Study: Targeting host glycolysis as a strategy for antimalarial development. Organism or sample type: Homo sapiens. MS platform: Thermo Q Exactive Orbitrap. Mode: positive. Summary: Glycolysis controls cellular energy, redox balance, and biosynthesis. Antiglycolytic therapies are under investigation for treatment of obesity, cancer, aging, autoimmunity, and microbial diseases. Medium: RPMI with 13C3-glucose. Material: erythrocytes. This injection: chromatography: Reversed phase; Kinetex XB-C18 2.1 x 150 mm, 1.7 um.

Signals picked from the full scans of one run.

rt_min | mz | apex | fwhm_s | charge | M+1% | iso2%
0.03 | 74.061 | 1.8e7 | 3 | - | - | -
0.18 | 113.964 | 4.9e6 | 3 | - | - | -
0.20 | 79.022 | 6.8e7 | 3 | - | - | -
0.24 | 100.076 | 8.7e6 | 29 | - | - | -
0.27 | 220.118 | 3.1e5 | 5 | - | - | -
0.29 | 79.022 | 7.1e7 | 13 | - | - | -
0.36 | 79.019 | 1.1e6 | 3 | - | - | -
0.39 | 81.018 | 3.3e6 | 5 | - | - | -
0.39 | 79.019 | 1.2e6 | 3 | - | - | -
0.46 | 79.022 | 6.9e7 | 3 | - | - | -
0.49 | 279.159 | 2.8e6 | 11 | 1 | 17 | -
0.49 | 301.141 | 3.3e5 | 11 | - | - | -
0.50 | 79.022 | 6.7e7 | 12 | - | - | -
0.58 | 141.959 | 8.1e6 | 19 | - | - | -
0.63 | 81.018 | 2.9e6 | 5 | - | - | -
0.68 | 74.061 | 1.6e7 | 3 | - | - | -
0.69 | 112.018 | 3.3e5 | 53 | - | - | -
0.70 | 79.022 | 6.2e7 | 9 | - | - | -
0.72 | 88.024 | 4.9e5 | 59 | - | - | -
0.75 | 74.061 | 1.6e7 | 6 | - | - | -
0.79 | 139.988 | 8.0e5 | 47 | - | - | -
0.79 | 111.969 | 6.2e5 | 39 | - | - | -
0.79 | 87.005 | 5.0e5 | 32 | - | - | -
0.80 | 98.513 | 4.5e6 | 45 | - | - | -
0.80 | 110.021 | 2.6e6 | 25 | - | - | -
0.80 | 111.021 | 8.9e5 | 44 | - | - | -
0.80 | 99.014 | 2.9e5 | 6 | - | - | -
0.81 | 74.061 | 1.5e7 | 9 | - | - | -
0.81 | 113.964 | 1.1e7 | 35 | 1 | 2 | -
0.81 | 141.959 | 8.9e6 | 20 | 1 | 3 | -
0.81 | 159.969 | 5.7e6 | 38 | 1 | 2 | 11
0.81 | 131.974 | 2.8e6 | 39 | - | - | -
0.81 | 184.986 | 1.2e6 | 46 | - | - | -
0.81 | 118.943 | 8.8e5 | 14 | - | - | -
0.81 | 136.953 | 6.7e5 | 25 | - | - | -
0.81 | 90.948 | 5.6e5 | 44 | - | - | -
0.81 | 139.963 | 5.5e5 | 38 | - | - | -
0.81 | 186.981 | 5.1e5 | 45 | - | - | -
0.81 | 155.974 | 4.0e5 | 32 | - | - | -
0.81 | 157.974 | 3.7e5 | 39 | - | - | -
